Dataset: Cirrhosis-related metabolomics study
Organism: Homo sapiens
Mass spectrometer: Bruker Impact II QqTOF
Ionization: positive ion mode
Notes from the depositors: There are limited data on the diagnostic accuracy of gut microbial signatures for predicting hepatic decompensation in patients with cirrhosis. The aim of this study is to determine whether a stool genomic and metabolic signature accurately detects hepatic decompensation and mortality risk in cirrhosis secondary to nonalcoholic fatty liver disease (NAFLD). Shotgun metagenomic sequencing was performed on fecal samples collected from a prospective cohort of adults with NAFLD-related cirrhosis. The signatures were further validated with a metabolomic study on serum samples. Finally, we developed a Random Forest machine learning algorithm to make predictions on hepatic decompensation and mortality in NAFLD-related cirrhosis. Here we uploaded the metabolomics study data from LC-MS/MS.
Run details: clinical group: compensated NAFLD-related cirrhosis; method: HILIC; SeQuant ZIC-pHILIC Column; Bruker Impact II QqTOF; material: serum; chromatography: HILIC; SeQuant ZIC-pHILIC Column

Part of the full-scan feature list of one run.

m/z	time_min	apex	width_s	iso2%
731.310	4.26	1.2e3	42	-
778.140	4.26	1.2e3	39	-
926.647	4.26	1.2e3	24	-
740.515	4.26	1.1e3	56	-
736.119	4.26	1.1e3	15	-
694.658	4.26	1.1e3	18	-
886.619	4.26	1.1e3	65	-
814.065	4.26	1.1e3	48	-
879.865	4.26	1.1e3	30	-
811.560	4.26	1.1e3	18	-
697.158	4.26	1.0e3	15	-
890.621	4.26	1.0e3	24	-
912.632	4.26	1.0e3	24	-
901.878	4.26	1.0e3	42	-
809.764	4.31	2.3e3	63	-
798.156	4.31	2.3e3	48	-
786.351	4.31	2.3e3	63	-
818.568	4.31	2.2e3	72	-
756.932	4.31	2.2e3	83	-
798.354	4.31	2.1e3	27	-
759.935	4.31	2.1e3	71	-
800.958	4.31	2.0e3	45	-
757.529	4.31	2.0e3	63	-
801.158	4.31	1.9e3	54	-
788.954	4.31	1.9e3	60	-
838.585	4.31	1.9e3	66	-
803.961	4.31	1.9e3	57	-
748.722	4.31	1.8e3	66	-
751.128	4.31	1.7e3	127	-
829.781	4.31	1.7e3	48	-
865.205	4.31	1.6e3	27	-
795.357	4.31	1.6e3	60	-
772.339	4.31	1.6e3	42	-
826.780	4.31	1.6e3	57	-
739.718	4.31	1.6e3	98	-
841.985	4.31	1.5e3	57	-
818.771	4.31	1.5e3	54	-
702.491	4.31	1.5e3	54	-
826.575	4.31	1.5e3	54	-
743.352	4.31	1.5e3	21	-
